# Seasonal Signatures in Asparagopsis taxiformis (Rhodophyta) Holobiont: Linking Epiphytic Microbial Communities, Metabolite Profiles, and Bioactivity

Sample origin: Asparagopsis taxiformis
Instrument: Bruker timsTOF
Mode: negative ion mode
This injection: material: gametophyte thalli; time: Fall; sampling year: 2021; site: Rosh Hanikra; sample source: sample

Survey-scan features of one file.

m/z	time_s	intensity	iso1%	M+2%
216.8332	31	5.4e5	2	-
214.8351	31	2.7e5	-	-
264.8196	31	1.8e5	-	-
262.8215	31	1.8e5	-	-
128.8934	31	1.4e5	-	-
310.8078	31	1.1e5	-	-
318.7414	31	7.6e4	-	-
320.7394	31	7.5e4	-	-
121.0296	31	5.6e4	8	-
404.7815	31	3.6e4	-	-
406.7792	31	3.5e4	-	-
130.8907	31	3.2e4	-	-
322.7374	31	3.1e4	-	-
316.7435	31	2.6e4	-	-
208.9084	31	2.5e4	-	-
174.8816	31	2.0e4	-	-
190.8987	31	1.6e4	-	-
118.9118	31	1.5e4	-	-
192.8967	31	1.5e4	-	-
120.9097	31	1.4e4	-	-
216.0881	31	1.3e4	-	-
298.7887	31	1.1e4	-	-
238.8851	31	1.0e4	-	-
184.8638	31	1.0e4	-	-
252.8001	31	1.0e4	-	-
332.7200	31	6.8e3	-	-
346.7744	31	6.5e3	-	-
101.0608	31	6.4e3	-	-
447.0355	31	5.4e3	-	-
468.9380	31	5.2e3	-	-
243.0628	31	4.8e3	-	-
220.9310	33	1.6e4	-	-
222.9292	33	1.5e4	-	-
242.8338	33	1.3e4	-	-
176.9815	33	8.6e3	-	-
258.8115	33	8.6e3	-	-
244.8316	33	7.9e3	-	-
198.8843	33	7.8e3	-	-
365.0319	33	7.1e3	-	-
240.8358	33	6.9e3	-	-
264.7368	33	6.1e3	-	-
262.7392	33	5.5e3	-	-
304.9324	33	5.2e3	-	-
302.9340	33	4.9e3	-	-
356.9994	33	4.3e3	-	-
355.0009	33	4.3e3	-	-
335.0855	33	4.2e3	-	-
283.0292	35	2.3e4	19	-
236.9086	35	2.1e4	-	-
299.0066	35	1.9e4	-	-
238.9064	35	1.8e4	-	-
192.9588	35	7.7e3	-	-
318.9120	35	4.9e3	-	-
320.9098	35	4.2e3	-	-
201.0258	37	2.2e5	17	14
159.0152	37	1.8e4	19	19
343.0377	37	1.1e4	-	-
187.0100	37	8.9e3	-	-
143.0205	37	5.6e3	-	-
256.9960	37	5.5e3	-	-
217.0033	39	2.4e5	7	2
174.9927	39	4.4e4	6	-
359.0150	39	1.9e4	20	18
374.9924	39	1.1e4	-	-
157.0358	39	1.1e4	20	15
202.9877	39	1.1e4	-	-
317.0044	39	7.7e3	24	-
220.9963	39	5.8e3	-	-
332.9823	39	4.6e3	-	-
301.0272	39	4.6e3	-	-
344.0392	39	4.4e3	-	-
132.9820	40	6.4e3	-	-
173.0133	40	6.4e3	-	-
390.6622	46	4.6e3	-	-
380.7143	49	8.6e3	-	-
438.6496	54	1.4e4	-	-
440.6449	55	6.3e3	-	-
188.9056	56	1.2e4	-	-
444.6433	58	4.2e3	-	-
226.8305	61	1.1e4	-	-
406.7784	132	6.6e3	-	-
404.7804	132	6.4e3	-	-
141.0171	207	6.8e3	-	-
222.9152	209	6.4e3	-	-
358.7384	248	1.7e4	-	-
328.8799	248	5.1e3	-	-
360.7363	249	1.8e4	-	-
362.7342	249	6.4e3	-	-
356.7404	249	6.1e3	-	-
508.5894	277	7.0e3	-	-
510.5870	277	6.8e3	-	-
114.0198	279	4.2e3	-	-
347.1254	280	5.3e3	-	-
143.1078	287	1.5e4	13	-
242.1766	291	1.6e4	16	-
157.1237	295	7.6e3	-	-
156.0668	298	1.5e4	-	-
236.0967	300	2.1e4	11	-
329.2335	306	9.2e3	22	-
181.1347	307	1.9e5	11	-
460.6345	308	5.2e3	-	-
190.0510	309	4.6e3	-	-
209.0855	312	1.3e4	-	-
414.7233	313	7.5e3	-	-
412.7256	313	6.3e3	-	-
219.0697	317	9.7e3	-	-
239.0778	321	2.5e4	15	-
221.0672	321	4.4e3	-	-
418.1996	327	9.6e4	23	3
440.1816	327	5.8e3	-	-
293.1760	330	1.3e5	18	3
236.1055	330	4.3e4	16	-
157.1234	330	3.9e4	12	-
221.1546	330	2.6e4	15	-
220.1471	330	7.3e3	-	-
315.1578	330	6.5e3	-	-
329.2334	332	8.5e3	20	-
343.2494	332	5.6e3	-	-
309.1708	333	6.3e3	-	-
156.0666	333	4.2e3	-	-
277.1810	335	2.0e4	16	-
221.0855	336	1.9e4	13	-
437.7303	340	5.6e3	-	-
435.7319	340	5.2e3	-	-
195.1391	344	4.2e3	-	-
243.1603	346	9.4e3	-	-
167.1440	346	8.3e3	-	-
219.1390	350	3.5e5	15	1
525.0164	351	5.5e3	-	-
122.9677	354	6.6e3	-	-
471.6507	354	5.6e3	-	-
400.8682	354	5.2e3	-	-
473.6486	354	4.5e3	-	-
235.1010	357	4.4e3	-	-
294.9042	359	6.9e3	-	-
171.1392	362	7.3e4	10	-
195.1392	362	5.1e3	-	-
480.8787	364	4.4e3	-	-
218.9316	367	4.5e3	-	-
206.9502	368	8.4e3	-	-
277.1813	369	2.3e5	18	2
228.9321	369	1.0e4	-	-
334.8966	373	8.3e3	-	-
572.5032	374	3.3e4	-	-
570.5052	374	2.5e4	-	-
574.5010	374	2.4e4	-	-
318.7440	374	1.6e4	-	-
320.7421	374	1.5e4	-	-
568.5071	374	1.1e4	-	-
576.4995	374	1.1e4	-	-
206.1554	374	5.6e3	-	-
316.7459	374	5.2e3	-	-
322.7402	374	4.9e3	-	-
221.1549	376	1.7e4	15	-
235.1217	378	2.4e4	16	-
292.1921	378	8.6e3	-	-
188.9395	379	1.8e4	-	-
313.1811	379	5.5e3	-	-
456.6399	380	8.6e3	-	-
524.5485	380	6.8e3	-	-
454.6419	380	6.5e3	-	-
458.6376	380	6.1e3	-	-
250.7540	380	5.6e3	-	-
252.7517	380	5.0e3	-	-
522.5506	381	6.4e3	-	-
223.0284	382	8.2e3	-	-
315.2544	383	1.5e4	19	-
655.3000	388	4.5e3	-	-
669.3166	392	4.7e3	-	-
257.1551	393	4.7e3	-	-
527.2536	397	6.0e3	-	-
297.1535	399	1.1e5	18	5
445.1871	399	5.8e4	28	5
771.3389	399	8.2e3	52	-
145.0508	399	7.7e3	-	-
425.1583	399	6.5e3	-	-
265.1483	400	1.1e5	14	4
337.1459	400	5.4e3	-	-
367.2163	401	1.5e4	19	-
298.2391	401	8.6e3	-	-
629.4707	401	8.1e3	-	-
627.4723	401	6.8e3	-	-
631.4676	401	6.5e3	-	-
334.2064	401	4.8e3	-	-
337.2063	404	5.4e3	-	-
295.2284	405	5.0e3	-	-
291.2004	406	2.6e4	16	-
167.1443	409	6.3e3	-	-
269.1332	409	5.1e3	-	-
211.1343	410	1.8e4	-	-
395.2441	410	4.4e3	-	-
269.2127	411	7.1e3	-	-
594.9645	411	5.9e3	-	-
311.1690	414	3.1e5	19	5
351.1616	414	1.9e4	21	-
457.1256	414	1.0e4	24	-
270.1412	414	7.8e3	42	-
645.3262	414	6.3e3	42	-
235.1704	414	4.5e3	-	-
433.2597	415	1.5e4	34	-
435.1435	415	8.8e3	23	-
369.1719	415	5.6e3	-	-
351.2214	416	1.4e4	-	-
293.2122	416	4.2e3	-	-
309.1745	417	4.3e4	18	-
326.2705	419	7.8e3	-	-
305.2159	420	1.6e4	20	-
317.2127	420	5.1e3	-	-
199.1705	422	1.3e6	14	1
344.8279	422	5.6e3	-	-
338.9827	422	5.3e3	-	-
481.2573	423	1.1e4	27	-
337.9839	423	6.3e3	-	-
555.2846	424	1.1e5	29	9
577.2664	424	1.2e4	30	-
277.1488	424	1.0e4	26	-
599.2484	424	6.6e3	-	-
353.2004	426	2.5e4	18	-
297.2435	426	1.2e4	17	-
591.3380	427	8.9e3	34	-
271.2281	427	5.4e3	-	-
325.1844	429	3.0e5	21	5
365.1761	429	1.7e4	23	-
449.1591	429	7.8e3	26	-
383.1868	429	5.6e3	-	-
407.1871	429	5.5e3	-	-
447.1795	429	4.3e3	-	-
340.2859	430	2.4e4	25	-
397.2263	430	1.5e4	-	-
471.1410	430	9.0e3	23	-
483.2728	430	6.4e3	31	-
235.1339	432	1.4e4	-	-
362.2372	432	9.4e3	-	-
605.3538	432	8.5e3	-	-
421.2264	433	6.1e4	22	-
293.1790	433	3.4e4	18	-
441.2527	433	6.8e3	-	-
685.3807	433	4.5e3	-	-
326.2704	435	2.5e4	23	-
295.2282	436	1.7e4	19	-
283.2282	437	1.5e4	17	-
299.2596	439	7.6e3	-	-
435.2752	439	7.5e3	31	-
653.3763	443	1.2e4	31	-
713.3971	443	7.8e3	40	-
397.2031	443	4.3e3	-	-
339.2002	445	2.0e5	22	5
379.1927	445	1.2e4	22	-
225.1861	445	6.8e3	-	-
485.1571	445	5.8e3	-	-
463.1749	445	5.2e3	-	-
337.2057	449	2.2e4	20	-
213.1863	450	9.0e3	-	-
537.3073	450	6.1e3	34	-
657.3853	450	4.7e3	49	-
709.1135	451	4.6e3	-	-
354.3016	453	2.7e4	28	-
705.3525	453	8.3e3	36	-
719.3681	454	7.9e3	48	-
437.2910	455	4.5e3	-	-
369.3014	456	2.1e4	24	-
327.2545	456	5.9e3	-	-
381.2317	457	1.2e4	-	-
379.1680	457	7.0e3	-	-
377.1699	457	6.8e3	-	-
401.1494	457	6.5e3	-	-
399.1514	457	6.2e3	-	-
313.2387	459	2.3e4	20	-
473.2827	459	1.8e4	32	-
339.2541	459	5.1e3	-	-
297.2438	460	9.3e4	20	-
319.2285	462	1.0e4	22	-
425.2581	462	7.4e3	-	-
321.2108	463	6.9e3	-	-
368.3171	465	7.1e4	24	-
299.2021	466	2.2e5	22	3
402.3018	466	5.7e3	-	-
469.2849	466	4.5e3	-	-
289.0097	468	1.2e4	-	-
299.2595	470	2.4e4	20	-
435.2066	470	1.3e4	44	-
233.1550	472	2.4e4	18	-
239.2021	472	9.3e3	-	-
255.2332	474	4.2e4	19	-
394.3327	474	7.2e3	-	-
339.2179	474	4.6e3	-	-
419.2802	475	1.7e4	31	-
327.2912	476	5.0e3	-	-
227.2019	479	1.0e6	15	2
301.2175	479	2.8e4	21	-
491.3228	480	8.7e4	26	6
551.3438	480	7.9e4	28	6
527.2996	480	1.7e4	-	-
513.3046	480	1.5e4	36	-
537.3283	480	1.1e4	29	-
529.2970	480	6.8e3	-	-
661.4163	480	5.9e3	-	-
535.2869	480	4.2e3	-	-
277.2176	484	1.4e4	23	-
627.2970	484	6.6e3	52	-
623.3207	484	5.0e3	-	-
726.1024	484	4.2e3	-	-
341.2699	486	1.4e4	27	-
250.1448	487	6.2e3	-	-
327.2905	488	5.6e3	-	-
461.3301	489	1.0e4	31	-
449.2222	489	5.1e3	62	-
577.3590	491	7.4e3	32	-
517.3380	491	6.9e3	31	-
666.0592	492	8.7e3	58	-
489.1815	493	9.8e3	25	25
487.1834	493	8.1e3	24	-
451.2061	493	6.2e3	24	98
675.4320	494	5.4e3	-	-
205.1598	497	2.1e5	15	2
449.3304	498	3.9e4	28	-
635.2267	498	1.4e4	38	-
439.3220	498	5.7e3	-	-
253.2173	500	1.9e5	18	-
493.3566	501	1.1e4	28	-
291.1966	503	1.7e4	23	-
281.2485	503	1.1e4	23	-
495.3148	504	9.0e3	35	-
396.3485	504	4.5e3	-	-
303.2332	505	2.5e4	22	-
475.3462	507	3.6e4	29	8
241.2175	508	1.9e5	16	-
477.3042	511	2.3e4	36	-
463.2889	511	1.6e4	31	-
397.3323	511	9.6e3	28	-
279.2332	512	2.4e5	20	-
353.3063	512	2.6e4	25	-
545.3883	516	5.9e3	-	-
373.0671	518	6.1e3	-	-
301.2176	519	9.4e4	22	-
690.2834	520	9.3e3	-	-
271.2282	520	4.6e3	-	-
477.3043	522	6.8e4	31	9
477.3619	522	3.6e4	30	-
439.3065	522	1.4e4	27	-
484.3057	522	6.3e3	-	-
465.3042	523	1.2e5	30	-
267.2332	523	5.8e4	18	-
305.1977	524	6.1e4	23	9
352.3224	526	1.7e4	-	-
412.3430	526	1.6e4	-	-
351.2906	526	1.5e4	-	-
549.3831	526	1.4e4	-	-
669.4577	526	1.3e4	-	-
534.3021	528	5.8e3	-	-
428.3380	530	5.2e3	-	-
350.3065	530	4.3e3	-	-
479.3201	532	2.7e5	30	-
641.3904	532	7.9e3	-	-
305.2482	532	7.2e3	-	-
413.2910	532	5.7e3	-	-
701.4117	534	1.7e4	44	-
687.3963	534	4.6e3	-	-
491.3207	535	1.6e4	26	-
715.4276	535	7.8e3	32	-
255.2333	537	4.6e6	17	2
785.4514	537	6.7e4	49	-
585.5285	537	5.4e4	45	13
590.4459	537	1.9e4	33	-
561.4382	537	9.1e3	34	-
323.2211	537	7.0e3	-	-
729.6251	537	7.0e3	61	-
809.4653	537	6.3e3	-	-
337.2365	537	5.4e3	-	-
663.5059	537	4.3e3	-	-
329.2884	539	5.6e4	27	-
549.3832	539	4.2e4	35	-
855.4925	539	1.3e4	51	25
743.4580	539	9.8e3	-	-
355.3220	541	1.2e5	25	4
493.3355	541	5.3e4	31	-
811.4656	541	1.8e4	47	35
461.3635	541	5.0e3	-	-
761.4511	543	7.4e3	42	-
680.3181	543	4.3e3	30	-
592.2042	545	1.3e4	-	-
588.4303	545	1.3e4	-	-
495.3155	545	1.0e4	-	-
576.4296	545	7.9e3	-	-
595.1970	545	6.4e3	-	-
355.0565	545	4.3e3	-	-
303.2331	547	1.8e5	24	-
651.4475	547	5.9e4	41	12
505.3931	547	2.8e4	33	-
637.4319	547	1.6e4	41	-
405.3039	547	1.5e4	-	-
633.5281	547	7.2e3	40	-
721.4556	547	5.4e3	-	-
635.1505	547	4.6e3	34	95
563.3984	548	7.0e4	33	10
615.2453	548	4.8e4	31	51
349.2363	548	4.5e3	-	-
281.2487	550	2.2e6	20	2
655.4211	550	6.7e4	44	-
555.2241	550	6.6e4	28	49
